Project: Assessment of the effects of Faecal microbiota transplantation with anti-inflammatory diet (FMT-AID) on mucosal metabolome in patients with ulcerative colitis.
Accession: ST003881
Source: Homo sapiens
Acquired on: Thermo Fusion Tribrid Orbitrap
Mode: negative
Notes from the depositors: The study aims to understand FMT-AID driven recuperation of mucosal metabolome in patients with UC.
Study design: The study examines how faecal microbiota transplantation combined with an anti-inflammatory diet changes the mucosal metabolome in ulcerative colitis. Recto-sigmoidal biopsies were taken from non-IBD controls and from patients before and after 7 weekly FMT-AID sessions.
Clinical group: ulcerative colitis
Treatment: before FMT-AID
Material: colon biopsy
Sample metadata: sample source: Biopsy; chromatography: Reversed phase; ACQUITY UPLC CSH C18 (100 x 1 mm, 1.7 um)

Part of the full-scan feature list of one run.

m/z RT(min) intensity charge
104.929 11.80 1.5e4 -
610.268 11.80 1.4e4 -
469.158 11.80 1.3e4 -
291.164 11.80 1.3e4 -
401.148 11.80 1.3e4 -
336.160 11.80 1.2e4 -
68.996 11.80 1.1e4 -
596.293 11.80 1.0e4 -
541.321 11.80 9.5e3 -
487.237 11.80 9.4e3 -
453.232 11.83 7.8e4 1
173.539 11.83 6.0e4 -
409.236 11.83 3.0e4 -
515.305 11.83 2.3e4 -
148.939 11.83 2.2e4 -
339.164 11.83 2.1e4 -
369.174 11.83 1.7e4 -
620.355 11.83 1.6e4 -
535.311 11.83 1.5e4 -
174.960 11.83 1.5e4 -
102.938 11.83 1.4e4 -
520.377 11.83 1.4e4 -
288.937 11.83 1.2e4 -
325.148 11.83 1.1e4 -
559.305 11.83 1.1e4 -
393.172 11.86 7.0e4 1
379.156 11.86 6.2e4 1
155.002 11.86 2.3e4 -
441.127 11.86 2.0e4 -
197.009 11.86 1.1e4 -
196.922 11.86 1.1e4 -
308.907 11.86 9.7e3 -
384.149 11.86 9.5e3 -
194.924 11.89 7.3e4 -
148.919 11.89 3.8e4 -
537.326 11.89 2.9e4 -
100.935 11.89 2.5e4 -
159.947 11.89 1.9e4 -
606.275 11.89 1.7e4 -
434.872 11.89 1.6e4 -
333.135 11.89 1.6e4 -
281.143 11.89 1.5e4 -
367.159 11.89 1.4e4 -
156.996 11.89 1.4e4 -
312.973 11.89 1.2e4 -
355.195 11.89 1.1e4 -
83.931 11.89 1.0e4 -
303.135 11.89 9.9e3 -
115.957 11.89 9.5e3 -
657.332 11.89 9.1e3 -
102.932 11.92 7.0e4 -
322.887 11.92 5.4e4 -
534.357 11.92 3.6e4 -
102.933 11.92 3.4e4 -
365.140 11.92 2.8e4 -
218.972 11.92 2.3e4 -
160.977 11.92 2.3e4 -
518.287 11.92 2.3e4 -
216.977 11.92 1.9e4 -
469.227 11.92 1.6e4 -
134.922 11.92 1.4e4 -
510.253 11.92 1.4e4 -
414.890 11.92 1.3e4 -
447.144 11.92 1.1e4 -
174.981 11.92 1.1e4 -
244.948 11.92 1.0e4 -
244.972 11.95 7.9e4 -
259.028 11.95 5.5e4 -
260.902 11.95 3.6e4 -
390.874 11.95 3.1e4 -
194.906 11.95 2.7e4 -
262.912 11.95 2.4e4 -
324.883 11.95 2.1e4 -
230.997 11.95 1.9e4 -
308.970 11.95 1.8e4 -
115.934 11.95 1.7e4 -
502.859 11.95 1.7e4 -
532.302 11.95 1.6e4 -
172.958 11.95 1.6e4 -
172.991 11.95 1.5e4 -
148.900 11.95 1.5e4 -
115.923 11.95 1.5e4 -
171.012 11.95 1.1e4 -
198.923 11.98 9.7e4 -
440.889 11.98 7.9e4 -
154.933 11.98 7.9e4 -
117.919 11.98 6.9e4 -
154.974 11.98 6.3e4 -
182.859 11.98 6.1e4 -
188.894 11.98 5.4e4 -
266.910 11.98 5.3e4 -
200.920 11.98 5.3e4 -
156.930 11.98 5.2e4 -
138.869 11.98 4.5e4 -
190.891 11.98 4.1e4 -
144.904 11.98 4.1e4 -
138.871 11.98 4.0e4 -
182.861 11.98 3.9e4 -
202.918 11.98 3.9e4 -
184.858 11.98 3.2e4 -
146.901 11.98 3.1e4 -
328.881 11.98 3.0e4 -
302.634 11.98 3.0e4 -
334.898 11.98 2.9e4 -
268.907 11.98 2.9e4 -
402.885 11.98 2.9e4 -
140.868 11.98 2.9e4 -
256.881 11.98 2.5e4 -
243.947 11.98 2.5e4 -
270.906 11.98 2.3e4 -
258.878 11.98 2.2e4 -
330.878 11.98 2.1e4 -
570.847 11.98 1.7e4 -
208.922 11.98 1.5e4 -
404.882 11.98 1.5e4 -
114.939 11.98 1.5e4 -
324.869 11.98 1.4e4 -
336.895 11.98 1.4e4 -
332.877 11.98 1.4e4 -
392.870 11.98 1.3e4 -
396.868 11.98 1.2e4 -
126.979 11.98 1.2e4 -
526.849 11.98 1.2e4 -
174.931 11.98 1.1e4 -
218.963 11.98 1.1e4 -
396.877 11.98 1.0e4 -
174.829 12.01 6.4e4 -
260.916 12.01 5.7e4 -
133.923 12.01 5.1e4 -
508.876 12.01 4.3e4 -
110.943 12.01 3.7e4 -
174.827 12.01 3.6e4 -
91.013 12.01 3.2e4 -
158.928 12.01 3.0e4 -
396.891 12.01 2.6e4 -
130.929 12.01 2.5e4 -
112.940 12.01 1.9e4 -
100.926 12.01 1.8e4 -
142.929 12.01 1.6e4 -
330.899 12.01 1.6e4 -
246.937 12.01 1.4e4 -
195.855 12.01 1.2e4 -
117.936 12.01 1.0e4 -
318.852 12.01 9.7e3 -
213.964 12.01 9.3e3 -
278.875 12.01 9.2e3 -
243.033 12.01 8.3e3 -
166.994 12.04 3.2e4 -
176.826 12.04 2.2e4 -
458.862 12.04 2.1e4 -
328.890 12.04 1.9e4 -
100.944 12.04 1.8e4 -
130.960 12.04 1.6e4 -
136.894 12.04 1.5e4 -
327.921 12.04 1.3e4 -
197.852 12.04 1.2e4 -
328.904 12.07 4.5e4 -
204.957 12.07 2.4e4 -
188.903 12.07 1.6e4 -
112.999 12.07 1.1e4 -
395.909 12.07 1.0e4 -
462.880 12.07 8.9e3 -
250.888 12.07 8.9e3 -
181.977 12.07 8.6e3 -
246.075 12.10 4.9e4 -
145.923 12.10 3.7e4 -
90.994 12.10 3.5e4 -
242.976 12.10 3.3e4 -
294.954 12.10 3.0e4 -
315.127 12.10 2.2e4 -
115.923 12.10 2.0e4 -
287.612 12.10 2.0e4 -
280.938 12.10 1.7e4 -
238.078 12.10 1.6e4 -
100.922 12.10 1.5e4 -
115.907 12.10 1.5e4 -
174.960 12.10 1.5e4 -
323.125 12.10 1.4e4 -
314.055 12.10 1.0e4 -
398.887 12.10 1.0e4 -
174.002 12.10 9.8e3 -
112.988 12.10 8.8e3 -
446.906 12.13 6.0e4 -
270.971 12.13 3.3e4 -
576.864 12.13 2.9e4 -
284.878 12.13 2.1e4 -
182.900 12.13 1.3e4 -
362.873 12.13 1.3e4 -
379.922 12.13 1.1e4 -
257.919 12.13 1.1e4 -
240.075 12.13 1.0e4 -
262.070 12.13 1.0e4 -
318.875 12.13 1.0e4 -
162.934 12.13 9.6e3 -
254.073 12.13 9.4e3 -
482.877 12.13 8.7e3 -
460.857 12.13 8.1e3 -
295.228 12.13 7.9e3 -
230.956 12.15 9.4e4 -
232.915 12.15 6.0e4 -
198.932 12.15 5.8e4 -
266.036 12.15 5.5e4 2
231.052 12.15 5.1e4 -
300.902 12.15 4.1e4 -
185.038 12.15 3.4e4 -
254.054 12.15 2.0e4 -
452.923 12.15 1.7e4 -
311.935 12.15 1.3e4 -
266.053 12.15 1.2e4 -
124.894 12.15 7.5e3 -
267.044 12.18 7.5e4 2
192.993 12.18 5.9e4 -
238.932 12.18 3.6e4 -
368.890 12.18 3.1e4 -
233.057 12.18 3.0e4 -
185.911 12.18 2.7e4 -
266.018 12.18 2.2e4 -
320.953 12.18 1.9e4 -
258.021 12.18 1.7e4 -
202.961 12.18 1.4e4 -
236.026 12.18 1.4e4 -
266.919 12.18 1.2e4 -
224.062 12.18 1.2e4 -
644.852 12.18 1.1e4 -
498.848 12.18 1.1e4 -
259.010 12.18 9.1e3 -
169.014 12.18 8.7e3 -
386.862 12.18 8.1e3 -
202.997 12.21 8.1e4 2
514.893 12.21 3.5e4 -
306.919 12.21 2.9e4 -
294.885 12.21 1.9e4 -
374.907 12.21 1.6e4 -
247.065 12.21 1.4e4 -
174.961 12.21 1.4e4 -
248.073 12.21 1.3e4 -
164.998 12.21 1.2e4 -
430.860 12.21 1.1e4 -
246.577 12.21 1.1e4 -
308.916 12.21 9.9e3 -
252.039 12.21 9.3e3 -
282.029 12.21 9.2e3 -
566.835 12.21 8.9e3 -
520.910 12.21 8.8e3 -
184.950 12.21 8.6e3 -
228.960 12.24 3.8e4 -
150.983 12.24 2.4e4 -
436.877 12.24 1.8e4 -
582.881 12.24 1.5e4 -
251.031 12.24 1.4e4 -
504.865 12.24 1.4e4 -
216.922 12.24 1.2e4 -
246.063 12.24 1.1e4 -
122.975 12.24 1.0e4 -
638.835 12.24 8.6e3 -
109.029 12.24 7.2e3 -
207.968 12.27 2.2e4 -
364.125 12.27 1.9e4 -
222.948 12.27 1.3e4 -
177.903 12.27 8.5e3 -
152.083 12.27 7.4e3 -
140.986 12.30 9.2e4 -
90.994 12.30 3.7e4 -
306.938 12.30 2.2e4 -
370.887 12.30 1.3e4 -
297.036 12.30 9.8e3 -
280.104 12.30 8.4e3 -
267.072 12.30 6.5e3 -
339.878 12.33 1.2e4 -
442.894 12.33 1.1e4 -
195.953 12.33 1.1e4 -
243.890 12.33 1.0e4 -
331.846 12.33 7.7e3 -
351.905 12.36 1.2e4 -
164.072 12.36 1.0e4 -
178.963 12.36 9.4e3 -
357.922 12.36 8.7e3 -
296.890 12.36 8.1e3 -
222.886 12.36 7.8e3 -
289.896 12.36 7.6e3 -
121.944 12.39 2.8e4 -
302.899 12.39 1.5e4 -
112.983 12.39 1.1e4 -
349.907 12.39 1.1e4 -
329.849 12.39 1.0e4 -
336.856 12.39 8.7e3 -
388.874 12.39 8.1e3 -
173.539 12.42 2.3e4 -
271.929 12.42 1.8e4 -
174.982 12.42 7.8e3 -
119.947 12.45 8.2e4 -
94.925 12.45 2.0e4 -
324.529 12.45 1.5e4 -
240.929 12.45 1.4e4 -
358.861 12.45 9.0e3 -
342.060 12.45 6.2e3 -
91.013 12.48 3.8e4 -
213.915 12.48 2.1e4 -
234.912 12.48 1.9e4 -
279.867 12.48 1.4e4 -
305.018 12.48 1.0e4 -
299.924 12.48 9.9e3 -
271.835 12.48 8.5e3 -
104.954 12.51 6.5e4 -
136.892 12.51 4.1e4 -
119.907 12.51 3.2e4 -
177.957 12.51 3.1e4 -
222.950 12.51 2.1e4 -
203.886 12.51 2.0e4 -
136.863 12.51 1.9e4 -
289.934 12.51 1.8e4 -
253.919 12.51 1.6e4 -
135.895 12.51 1.6e4 -
154.898 12.51 1.4e4 -
233.861 12.51 1.2e4 -
162.982 12.51 9.0e3 -
225.017 12.51 8.8e3 -
228.903 12.51 6.9e3 -
211.918 12.54 5.5e4 -
219.952 12.54 2.9e4 -
193.952 12.54 2.5e4 -
170.871 12.54 1.8e4 -
547.958 12.54 1.6e4 -
131.951 12.54 1.1e4 -
235.858 12.54 9.5e3 -
221.010 12.54 9.5e3 -
269.838 12.54 9.4e3 -
174.926 12.54 6.9e3 -
94.981 12.54 6.8e3 -
91.013 12.57 4.1e4 -
315.833 12.57 3.1e4 -
138.980 12.57 3.1e4 -
201.889 12.57 2.5e4 -
112.999 12.57 1.5e4 -
438.567 12.57 1.3e4 -
257.007 12.57 1.0e4 -
176.884 12.57 8.3e3 -
214.049 12.57 7.0e3 -
172.868 12.60 1.5e4 -
261.940 12.60 1.0e4 -
213.880 12.60 9.3e3 -
171.831 12.60 8.6e3 -
375.844 12.60 7.4e3 -
100.922 12.60 6.8e3 -
163.897 12.63 5.3e4 -
134.865 12.63 5.0e4 -
92.928 12.63 2.8e4 -
322.114 12.63 2.0e4 -
116.915 12.63 1.4e4 -
116.931 12.63 1.3e4 -
281.864 12.63 1.2e4 -
126.881 12.63 9.6e3 -
137.899 12.63 9.1e3 -
164.897 12.63 7.0e3 -
132.868 12.66 8.2e4 -
166.924 12.66 5.6e4 -
267.848 12.66 5.1e4 -
134.866 12.66 3.0e4 -
174.887 12.66 2.2e4 -
165.894 12.66 1.8e4 -
136.910 12.66 8.5e3 -
257.819 12.69 6.3e4 -
221.843 12.69 4.1e4 -
167.837 12.69 3.7e4 -
169.834 12.69 3.0e4 -
136.964 12.69 1.7e4 -
171.832 12.69 1.2e4 -
189.871 12.69 1.1e4 -
281.854 12.69 9.7e3 -
338.874 12.69 8.2e3 -
157.863 12.69 7.9e3 -
197.022 12.69 7.1e3 -
156.030 12.69 6.6e3 -
207.837 12.72 4.9e4 -
160.842 12.72 3.2e4 -
136.863 12.72 2.2e4 -
125.873 12.72 2.1e4 -
153.868 12.72 1.5e4 -
121.904 12.72 1.1e4 -
466.075 12.72 9.3e3 -
130.929 12.72 9.0e3 -
231.881 12.72 8.3e3 -
182.897 12.72 7.3e3 -
155.046 12.72 6.0e3 -
265.851 12.75 7.9e4 -
219.845 12.75 6.5e4 -
205.840 12.75 5.4e4 -
259.816 12.75 2.0e4 -
164.836 12.75 1.2e4 -
127.870 12.75 1.2e4 -
269.845 12.75 1.1e4 -
226.996 12.75 1.1e4 -
388.874 12.75 7.6e3 -
505.836 12.75 7.3e3 -
365.849 12.75 6.3e3 -
255.822 12.78 6.0e4 -
143.935 12.78 1.1e4 -
361.872 12.78 9.6e3 -
297.862 12.78 9.5e3 -
155.866 12.78 8.8e3 -
